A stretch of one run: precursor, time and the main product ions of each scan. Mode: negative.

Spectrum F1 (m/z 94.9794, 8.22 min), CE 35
* 94.9795 / 47%
* 76.9688 / 100%

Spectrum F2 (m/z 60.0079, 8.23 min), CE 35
* 60.0079 / 100%
* 59.9840 / 23%

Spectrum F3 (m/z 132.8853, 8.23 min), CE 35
* 132.8854 / 100%
* 121.0192 / 1%

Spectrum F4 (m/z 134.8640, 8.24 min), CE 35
* 134.8644 / 100%
* 99.9247 / 5%

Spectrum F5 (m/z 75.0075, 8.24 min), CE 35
* 75.0076 / 100%
* 60.7205 / 7%
* 59.9660 / 21%
* 58.9898 / 7%
* 55.3478 / 7%
* 53.8642 / 8%
* 50.7409 / 8%
* 50.4961 / 7%

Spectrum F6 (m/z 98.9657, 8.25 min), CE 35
* 91.9059 / 100%
* 68.9584 / 86%

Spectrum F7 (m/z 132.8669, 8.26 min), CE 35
* 132.8669 / 100%
* 94.0179 / 1%
* 91.0289 / 1%
* 87.9433 / 1%

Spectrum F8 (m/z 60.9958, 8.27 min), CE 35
* 60.9919 / 100%

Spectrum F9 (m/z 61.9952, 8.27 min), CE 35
* 61.9952 / 50%
* 61.9872 / 100%
* 60.9919 / 1%

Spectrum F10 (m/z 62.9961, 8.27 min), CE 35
* 62.9961 / 100%

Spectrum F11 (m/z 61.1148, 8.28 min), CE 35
* 60.9919 / 100%

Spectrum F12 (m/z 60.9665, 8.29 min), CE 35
* 60.9919 / 100%

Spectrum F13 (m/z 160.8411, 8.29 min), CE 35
* 160.8412 / 100%
* 143.0342 / 1%
* 134.0349 / 1%
* 80.9155 / 1%

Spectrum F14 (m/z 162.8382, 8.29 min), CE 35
* 162.8382 / 100%
* 121.1466 / 1%
* 121.0507 / 3%
* 95.9435 / 1%
* 87.9788 / 1%
* 72.9930 / 1%
* 72.0298 / 1%

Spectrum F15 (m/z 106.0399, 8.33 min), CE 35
* 106.0399 / 100%
* 69.9489 / 2%
* 66.0897 / 2%
* 65.0133 / 21%
* 64.0180 / 17%

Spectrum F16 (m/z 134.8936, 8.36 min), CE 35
* 134.8936 / 100%
* 99.9246 / 2%

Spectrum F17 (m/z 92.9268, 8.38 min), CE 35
* 92.9268 / 100%
* 74.9895 / 7%
* 65.0385 / 3%
* 65.0133 / 7%
* 54.9310 / 2%

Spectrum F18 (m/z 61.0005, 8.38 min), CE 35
* 60.9919 / 100%

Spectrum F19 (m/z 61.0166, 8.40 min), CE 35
* 60.9919 / 100%

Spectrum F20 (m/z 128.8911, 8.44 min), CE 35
* 129.0910 / 1%
* 128.8911 / 100%

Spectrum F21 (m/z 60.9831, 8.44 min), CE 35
* 60.9919 / 100%

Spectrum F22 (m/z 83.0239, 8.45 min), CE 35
* 83.0239 / 100%
* 78.7808 / 2%
* 69.8485 / 2%
* 59.1578 / 2%

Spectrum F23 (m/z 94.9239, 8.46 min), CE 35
* 94.9239 / 8%
* 76.9688 / 100%

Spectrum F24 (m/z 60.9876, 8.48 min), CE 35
* 60.9919 / 100%

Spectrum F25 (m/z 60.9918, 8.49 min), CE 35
* 60.9919 / 100%

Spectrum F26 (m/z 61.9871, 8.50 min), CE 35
* 61.9952 / 32%
* 61.9871 / 100%

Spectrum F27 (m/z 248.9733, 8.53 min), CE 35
* 248.9732 / 100%

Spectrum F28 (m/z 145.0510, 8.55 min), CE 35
* 145.0509 / 52%
* 127.8462 / 28%
* 118.0398 / 100%

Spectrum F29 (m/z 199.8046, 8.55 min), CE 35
* 199.8045 / 49%
* 164.8353 / 80%
* 162.8383 / 100%

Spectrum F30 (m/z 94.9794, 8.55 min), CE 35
* 94.9794 / 47%
* 76.9688 / 100%

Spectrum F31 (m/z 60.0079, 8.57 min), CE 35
* 60.0079 / 100%
* 51.0545 / 1%

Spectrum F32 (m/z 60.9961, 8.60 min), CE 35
* 60.9919 / 100%

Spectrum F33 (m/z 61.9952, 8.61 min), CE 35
* 61.9952 / 25%
* 61.9871 / 100%

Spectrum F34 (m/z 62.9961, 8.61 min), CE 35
* 62.9961 / 100%

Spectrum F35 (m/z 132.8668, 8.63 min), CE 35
* 132.8668 / 100%
* 65.0134 / 1%

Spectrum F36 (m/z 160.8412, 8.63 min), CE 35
* 160.8412 / 100%
* 143.0343 / 2%
* 125.8989 / 2%
* 59.9248 / 1%

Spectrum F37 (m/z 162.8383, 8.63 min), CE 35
* 162.8382 / 100%
* 126.3666 / 1%
* 121.0507 / 4%
* 79.8105 / 1%
* 79.6553 / 1%

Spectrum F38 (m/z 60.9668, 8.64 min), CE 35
* 60.9918 / 100%

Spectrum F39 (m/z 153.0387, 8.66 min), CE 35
* 153.0386 / 50%
* 136.0120 / 100%
* 129.0273 / 14%
* 111.0166 / 6%
* 110.0326 / 9%
* 78.9577 / 3%
* 67.0056 / 3%

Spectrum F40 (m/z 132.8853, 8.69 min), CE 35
* 132.8853 / 100%
* 129.8328 / 1%
* 107.0925 / 1%
* 106.0398 / 2%
* 91.0289 / 2%
* 66.0085 / 3%
* 65.0132 / 3%
* 56.9103 / 1%

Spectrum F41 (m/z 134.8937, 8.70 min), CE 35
* 134.8936 / 100%
* 99.9245 / 2%

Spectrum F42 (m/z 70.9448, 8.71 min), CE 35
* 70.9447 / 100%
* 60.1891 / 68%
* 56.5077 / 76%
* 56.3511 / 88%
* 52.1279 / 73%

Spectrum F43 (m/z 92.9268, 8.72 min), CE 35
* 92.9268 / 100%
* 74.9897 / 4%
* 65.0133 / 8%

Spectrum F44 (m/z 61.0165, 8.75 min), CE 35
* 60.9919 / 100%

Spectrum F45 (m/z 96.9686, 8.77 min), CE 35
* 88.0272 / 12%
* 79.9562 / 13%
* 78.9657 / 100%

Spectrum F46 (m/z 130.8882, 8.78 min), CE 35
* 131.0353 / 1%
* 130.8882 / 100%

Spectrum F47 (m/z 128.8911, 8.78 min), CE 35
* 128.8911 / 100%
* 85.9435 / 1%

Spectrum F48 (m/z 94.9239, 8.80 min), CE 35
* 94.9239 / 11%
* 76.9688 / 100%

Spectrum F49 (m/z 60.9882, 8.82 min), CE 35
* 60.9919 / 100%

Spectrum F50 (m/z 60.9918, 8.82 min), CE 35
* 60.9919 / 100%

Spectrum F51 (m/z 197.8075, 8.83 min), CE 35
* 197.8075 / 40%
* 162.8383 / 100%
* 160.8412 / 38%
* 72.9418 / 3%

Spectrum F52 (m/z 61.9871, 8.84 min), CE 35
* 61.9951 / 17%
* 61.9871 / 100%

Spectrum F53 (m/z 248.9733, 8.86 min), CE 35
* 248.9732 / 100%
* 217.7147 / 1%

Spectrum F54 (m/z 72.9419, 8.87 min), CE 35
* 72.9419 / 100%
* 65.9807 / 69%
* 61.8106 / 66%
* 51.1878 / 69%

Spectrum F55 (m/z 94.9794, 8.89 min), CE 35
* 94.9795 / 42%
* 76.9688 / 100%

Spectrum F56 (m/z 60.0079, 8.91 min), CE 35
* 60.0078 / 100%
* 59.9840 / 23%

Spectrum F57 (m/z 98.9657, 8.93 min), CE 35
* 88.1016 / 100%
* 57.0391 / 94%

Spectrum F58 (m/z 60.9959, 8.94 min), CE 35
* 60.9918 / 100%

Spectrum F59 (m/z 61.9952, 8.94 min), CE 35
* 61.9951 / 14%
* 61.9871 / 100%

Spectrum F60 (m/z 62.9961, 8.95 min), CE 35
* 62.9961 / 100%
* 62.9495 / 1%

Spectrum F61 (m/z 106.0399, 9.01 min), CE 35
* 106.0399 / 100%
* 78.8879 / 2%
* 65.0133 / 22%
* 64.0181 / 14%
* 62.9513 / 2%

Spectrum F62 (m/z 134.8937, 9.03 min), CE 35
* 134.8936 / 100%
* 99.9247 / 2%
* 92.8705 / 1%

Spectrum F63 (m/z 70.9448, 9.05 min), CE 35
* 70.9448 / 100%
* 53.5035 / 36%
* 52.5296 / 45%

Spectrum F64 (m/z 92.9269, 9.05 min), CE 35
* 92.9269 / 100%
* 74.9895 / 4%
* 65.0132 / 4%
* 58.0611 / 2%

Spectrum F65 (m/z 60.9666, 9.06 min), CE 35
* 60.9919 / 100%

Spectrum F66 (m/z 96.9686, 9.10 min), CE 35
* 79.9562 / 40%
* 78.9658 / 100%
* 78.9579 / 29%
* 60.0481 / 16%

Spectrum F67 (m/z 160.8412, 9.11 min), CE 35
* 160.8413 / 100%
* 143.0341 / 2%
* 125.8986 / 1%
* 78.9788 / 1%
* 52.0571 / 1%

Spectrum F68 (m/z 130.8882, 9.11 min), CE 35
* 130.8882 / 100%
* 89.0133 / 1%
* 65.0133 / 1%

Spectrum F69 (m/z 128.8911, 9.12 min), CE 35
* 128.8911 / 100%
* 85.0284 / 1%
* 72.0877 / 1%
* 64.0191 / 1%

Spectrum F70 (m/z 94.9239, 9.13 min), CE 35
* 94.9239 / 15%
* 76.9688 / 100%

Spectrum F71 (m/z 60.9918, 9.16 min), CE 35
* 60.9919 / 100%

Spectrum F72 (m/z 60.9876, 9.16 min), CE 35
* 60.9919 / 100%

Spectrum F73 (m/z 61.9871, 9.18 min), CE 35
* 61.9871 / 100%

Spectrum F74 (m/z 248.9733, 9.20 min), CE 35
* 248.9731 / 100%
* 217.7181 / 1%

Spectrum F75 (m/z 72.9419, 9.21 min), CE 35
* 72.9419 / 100%
* 67.7114 / 46%
* 60.8220 / 48%
* 54.4562 / 43%
* 50.8780 / 47%

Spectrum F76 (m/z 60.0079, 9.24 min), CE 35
* 60.0079 / 100%
* 56.5186 / 1%

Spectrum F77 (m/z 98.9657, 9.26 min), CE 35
* 93.2671 / 84%
* 93.0263 / 92%
* 65.3539 / 70%
* 61.6739 / 77%
* 58.1013 / 100%
* 55.1779 / 74%

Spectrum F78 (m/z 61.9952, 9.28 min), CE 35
* 61.9871 / 100%

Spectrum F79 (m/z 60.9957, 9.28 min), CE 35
* 60.9919 / 100%

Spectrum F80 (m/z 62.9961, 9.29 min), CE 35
* 62.9961 / 100%
* 59.3669 / 1%
* 58.9342 / 1%
* 52.4680 / 1%
* 51.0022 / 1%

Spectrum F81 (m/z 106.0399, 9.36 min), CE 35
* 106.0399 / 100%
* 89.8285 / 1%
* 73.4726 / 1%
* 65.0133 / 19%
* 64.0180 / 14%
* 61.3082 / 1%
* 58.5977 / 1%

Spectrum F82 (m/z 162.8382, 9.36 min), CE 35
* 162.8382 / 100%
* 144.8129 / 1%
* 121.0507 / 3%
* 103.0022 / 2%

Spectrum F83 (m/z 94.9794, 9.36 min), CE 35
* 94.9794 / 43%
* 76.9688 / 100%

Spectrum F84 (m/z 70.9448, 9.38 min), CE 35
* 67.9364 / 100%
* 55.8057 / 97%

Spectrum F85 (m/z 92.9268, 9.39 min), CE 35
* 92.9268 / 100%
* 90.0510 / 2%
* 76.9859 / 2%
* 66.9558 / 3%
* 65.0133 / 6%
* 51.0497 / 2%

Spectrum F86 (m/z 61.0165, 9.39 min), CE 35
* 60.9919 / 100%

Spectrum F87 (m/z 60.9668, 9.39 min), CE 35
* 60.9919 / 100%

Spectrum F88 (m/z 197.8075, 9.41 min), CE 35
* 197.8075 / 39%
* 162.8383 / 100%
* 160.8413 / 38%

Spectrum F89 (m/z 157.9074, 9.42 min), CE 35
* 157.9074 / 53%
* 92.0494 / 14%
* 61.9871 / 100%

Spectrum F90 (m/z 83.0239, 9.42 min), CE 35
* 83.0239 / 100%
* 63.4795 / 2%
* 52.7653 / 2%
* 51.5166 / 2%

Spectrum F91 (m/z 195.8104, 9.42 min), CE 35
* 195.8106 / 30%
* 160.8413 / 100%
* 158.8457 / 3%
* 79.9560 / 2%

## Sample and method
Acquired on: Thermo Scientific Q Exactive
Run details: run type: pooled QC; dilution factor: 1; lc column type: HILIC; Pooled; ms instrument: QE HF Orbitrap; material: Suspended Marine Particulate Matter
Dataset: Glycine betaine uptake and metabolism in marine microbial communities
Accession: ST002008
